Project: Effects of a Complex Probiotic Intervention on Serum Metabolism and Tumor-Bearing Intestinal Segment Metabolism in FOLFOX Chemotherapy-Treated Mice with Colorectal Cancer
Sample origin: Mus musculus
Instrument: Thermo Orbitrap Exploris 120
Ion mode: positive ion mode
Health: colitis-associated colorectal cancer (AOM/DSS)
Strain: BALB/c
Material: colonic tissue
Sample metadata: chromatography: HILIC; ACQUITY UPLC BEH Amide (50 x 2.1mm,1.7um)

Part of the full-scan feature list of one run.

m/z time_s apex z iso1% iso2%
123.941 10 1.1e6 - - -
74.098 13 2.8e5 - - -
364.342 14 7.6e5 - - -
898.785 15 1.8e6 1 62 -
445.367 16 2.6e6 - - -
872.770 16 2.2e6 - - -
626.536 16 2.2e6 - - -
874.785 16 2.1e6 1 54 -
900.800 16 1.5e6 1 54 -
369.351 16 1.2e6 - - -
670.468 16 1.1e6 - - -
684.556 16 1.0e6 - - -
433.283 16 9.6e5 - - -
423.325 16 1.7e6 - - -
424.329 16 1.0e6 - - -
438.378 17 2.9e6 - - -
482.405 17 2.9e6 - - -
435.394 17 1.9e6 1 32 -
380.337 17 1.6e6 - - -
452.394 17 1.6e6 - - -
394.353 17 1.4e6 - - -
382.316 17 6.2e5 - - -
497.422 17 4.7e5 - - -
283.110 18 2.0e6 - - -
310.222 18 1.9e6 - - -
384.259 18 1.1e6 - - -
556.440 18 1.0e6 - - -
211.169 18 9.3e5 - - -
256.227 18 8.0e5 - - -
738.545 18 1.1e6 - - -
778.533 18 1.1e6 - - -
825.559 18 9.7e5 - - -
766.536 19 2.9e6 1 41 -
796.523 19 2.8e6 1 60 -
822.536 19 2.0e6 1 35 -
692.557 19 1.8e6 - - -
716.521 19 1.6e6 - - -
702.542 19 1.5e6 - - -
772.523 19 1.3e6 - - -
743.540 19 1.1e6 - - -
770.508 20 1.7e6 - - -
800.543 20 6.1e5 - - -
83.060 20 2.5e6 - - -
203.081 20 2.2e6 - - -
273.167 20 1.7e6 - - -
104.107 20 1.6e6 - - -
165.051 20 1.5e6 - - -
275.125 20 1.1e6 - - -
317.193 20 1.1e6 - - -
876.799 20 8.8e5 1 51 -
902.815 20 8.2e5 - - -
181.028 20 8.2e5 - - -
583.280 20 7.9e5 - - -
140.118 20 6.6e5 - - -
186.149 20 6.2e5 - - -
901.804 20 6.1e5 - - -
848.770 20 5.6e5 1 63 -
97.076 20 5.3e5 - - -
467.277 20 5.1e5 - - -
873.773 20 4.3e5 - - -
231.170 20 3.8e5 - - -
558.437 20 3.7e5 - - -
195.087 20 3.5e5 - - -
617.343 21 6.8e5 - - -
215.125 21 5.1e5 - - -
194.115 21 4.3e5 - - -
437.374 21 4.2e5 - - -
635.299 21 4.0e5 - - -
263.142 21 4.0e5 - - -
813.681 21 3.8e5 - - -
120.080 21 2.3e5 - - -
628.195 21 2.1e5 - - -
193.143 22 8.4e5 - - -
603.328 22 6.5e5 1 41 -
895.714 22 4.9e5 - - -
565.366 22 4.2e5 - - -
202.086 22 2.8e5 - - -
219.113 22 2.8e5 - - -
837.546 22 2.5e5 - - -
316.223 22 2.2e6 1 16 -
302.207 22 2.0e6 1 17 -
281.149 22 1.8e6 - - -
303.178 22 1.7e6 - - -
184.060 22 1.2e6 - - -
251.139 22 1.1e6 - - -
72.081 22 1.0e6 - - -
295.165 22 9.2e5 - - -
136.062 22 7.9e5 - - -
118.086 22 4.9e5 - - -
349.201 22 4.4e5 - - -
166.050 22 4.3e5 - - -
394.259 22 4.1e5 - - -
179.070 22 3.9e5 - - -
99.055 22 3.7e5 - - -
126.102 22 3.7e5 - - -
403.294 22 3.7e5 - - -
387.157 22 3.4e5 - - -
190.050 22 3.3e5 - - -
348.290 22 3.1e5 - - -
330.238 22 3.1e5 - - -
